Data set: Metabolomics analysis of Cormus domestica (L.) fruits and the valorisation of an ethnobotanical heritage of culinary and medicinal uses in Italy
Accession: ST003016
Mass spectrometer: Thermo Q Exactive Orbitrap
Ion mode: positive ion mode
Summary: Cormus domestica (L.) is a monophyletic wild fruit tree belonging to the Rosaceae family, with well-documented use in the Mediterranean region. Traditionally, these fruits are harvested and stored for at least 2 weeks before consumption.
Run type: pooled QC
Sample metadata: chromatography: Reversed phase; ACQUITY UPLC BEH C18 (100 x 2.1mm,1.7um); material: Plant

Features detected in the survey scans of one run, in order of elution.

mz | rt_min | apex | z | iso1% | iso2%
722.4677 | 9.91 | 1.5e6 | 1 | 37 | -
428.3364 | 9.91 | 3.9e6 | 1 | 25 | -
302.3050 | 9.91 | 3.6e6 | 1 | 23 | -
393.3083 | 9.91 | 2.7e6 | 1 | 32 | -
421.2343 | 9.91 | 2.1e6 | 1 | 30 | -
590.3893 | 9.91 | 1.9e6 | 1 | 33 | -
162.9914 | 9.91 | 1.4e6 | - | - | -
324.2870 | 9.91 | 1.2e6 | - | - | -
87.0803 | 9.92 | 5.0e6 | - | - | -
471.3460 | 9.92 | 3.5e6 | 1 | 27 | -
771.4491 | 9.92 | 3.0e6 | 1 | 45 | -
351.2501 | 9.92 | 2.2e6 | 1 | 29 | -
271.1536 | 9.92 | 2.0e6 | - | - | -
441.2455 | 9.92 | 2.0e6 | 2 | 62 | -
815.4755 | 9.92 | 2.0e6 | 1 | 44 | -
335.2552 | 9.92 | 1.7e6 | - | - | -
416.7545 | 9.92 | 1.5e6 | 2 | 72 | -
414.3210 | 9.92 | 1.4e6 | - | - | -
467.2313 | 9.92 | 1.4e6 | - | - | -
313.2733 | 9.92 | 1.3e6 | - | - | -
766.4938 | 9.92 | 1.2e6 | 1 | 43 | -
353.2657 | 9.92 | 3.3e6 | 1 | 21 | -
465.2605 | 9.92 | 3.0e6 | 1 | 29 | -
419.2314 | 9.92 | 2.1e6 | 2 | 57 | -
438.7678 | 9.92 | 1.5e6 | 2 | 50 | -
485.2717 | 9.92 | 1.4e6 | - | - | -
859.5018 | 9.92 | 1.0e6 | - | - | -
472.3625 | 9.93 | 5.2e6 | 1 | 36 | 7
319.2239 | 9.93 | 3.9e6 | 1 | 22 | -
279.2315 | 9.93 | 3.2e6 | 1 | 24 | -
458.3470 | 9.93 | 2.2e6 | - | - | -
463.2578 | 9.93 | 1.6e6 | 2 | 54 | -
460.7803 | 9.93 | 1.6e6 | 2 | 45 | -
320.2557 | 9.93 | 1.4e6 | - | - | -
112.3204 | 9.93 | 1.2e6 | - | - | -
233.1295 | 9.93 | 1.2e6 | - | - | -
482.7945 | 9.93 | 1.2e6 | - | - | -
509.2870 | 9.94 | 3.8e6 | 1 | 28 | -
511.2572 | 9.94 | 2.1e6 | 1 | 28 | -
322.2712 | 9.94 | 2.0e6 | - | - | -
474.3416 | 9.94 | 1.5e6 | - | - | -
255.1424 | 9.94 | 6.2e6 | 2 | 31 | -
516.3885 | 9.94 | 3.8e6 | 1 | 27 | -
502.3727 | 9.94 | 1.6e6 | - | - | -
123.3268 | 9.94 | 1.2e6 | - | - | -
553.3133 | 9.95 | 5.4e6 | 1 | 30 | -
560.4146 | 9.95 | 3.5e6 | 1 | 29 | -
555.2841 | 9.95 | 1.3e6 | - | - | -
134.3333 | 9.95 | 1.1e6 | - | - | -
599.3101 | 9.95 | 1.1e6 | - | - | -
277.1556 | 9.95 | 9.4e6 | 2 | 27 | -
597.3390 | 9.95 | 6.2e6 | 1 | 30 | 12
562.3934 | 9.95 | 2.4e6 | - | - | -
604.4406 | 9.95 | 2.4e6 | 1 | 36 | -
518.3684 | 9.95 | 1.8e6 | 1 | 38 | -
511.3382 | 9.95 | 1.3e6 | - | - | -
693.3792 | 9.95 | 1.1e6 | - | - | -
641.3650 | 9.96 | 4.8e6 | 1 | 40 | -
324.2528 | 9.96 | 3.8e6 | 1 | 23 | -
650.4460 | 9.96 | 2.0e6 | - | - | -
648.4671 | 9.96 | 1.8e6 | - | - | -
546.3982 | 9.96 | 1.4e6 | - | - | -
311.1520 | 9.96 | 1.3e6 | - | - | -
590.4246 | 9.96 | 1.1e6 | - | - | -
634.4516 | 9.96 | 1.1e6 | - | - | -
321.1818 | 9.96 | 1.0e7 | 2 | 42 | -
107.0489 | 9.96 | 4.9e6 | - | - | -
79.0752 | 9.96 | 3.3e6 | - | - | -
335.2059 | 9.96 | 1.2e6 | - | - | -
149.0595 | 9.96 | 1.2e6 | - | - | -
195.1014 | 9.97 | 2.4e6 | - | - | -
251.1637 | 9.97 | 1.7e6 | - | - | -
355.1780 | 9.97 | 1.6e6 | - | - | -
737.4053 | 9.97 | 1.3e6 | - | - | -
692.4940 | 9.97 | 1.3e6 | - | - | -
291.1800 | 9.97 | 1.3e6 | 2 | 48 | -
343.1948 | 9.97 | 9.4e6 | 2 | 36 | -
365.2079 | 9.97 | 6.2e6 | 2 | 39 | -
74.3787 | 9.97 | 4.7e6 | - | - | -
685.3915 | 9.97 | 4.0e6 | 1 | 44 | 16
74.3774 | 9.97 | 3.5e6 | - | - | -
344.3155 | 9.97 | 2.5e6 | 1 | 29 | -
73.8281 | 9.97 | 2.2e6 | - | - | -
73.8268 | 9.97 | 1.8e6 | - | - | -
74.4902 | 9.97 | 1.6e6 | - | - | -
443.2279 | 9.97 | 1.4e6 | 2 | 65 | -
74.4889 | 9.97 | 1.3e6 | - | - | -
377.1908 | 9.97 | 1.2e6 | - | - | -
356.2113 | 9.97 | 1.2e6 | - | - | -
333.1649 | 9.97 | 1.2e6 | - | - | -
357.2193 | 9.97 | 1.2e6 | - | - | -
825.4577 | 9.97 | 1.1e6 | - | - | -
79.3806 | 9.97 | 1.0e6 | - | - | -
779.5141 | 9.98 | 9.0e6 | 1 | 43 | 14
387.2210 | 9.98 | 5.6e6 | 2 | 42 | -
823.5399 | 9.98 | 4.3e6 | 1 | 45 | -
409.2341 | 9.98 | 3.9e6 | 2 | 47 | -
423.2647 | 9.98 | 3.7e6 | 2 | 62 | -
79.2705 | 9.98 | 3.5e6 | - | - | -
729.4180 | 9.98 | 3.2e6 | 1 | 54 | -
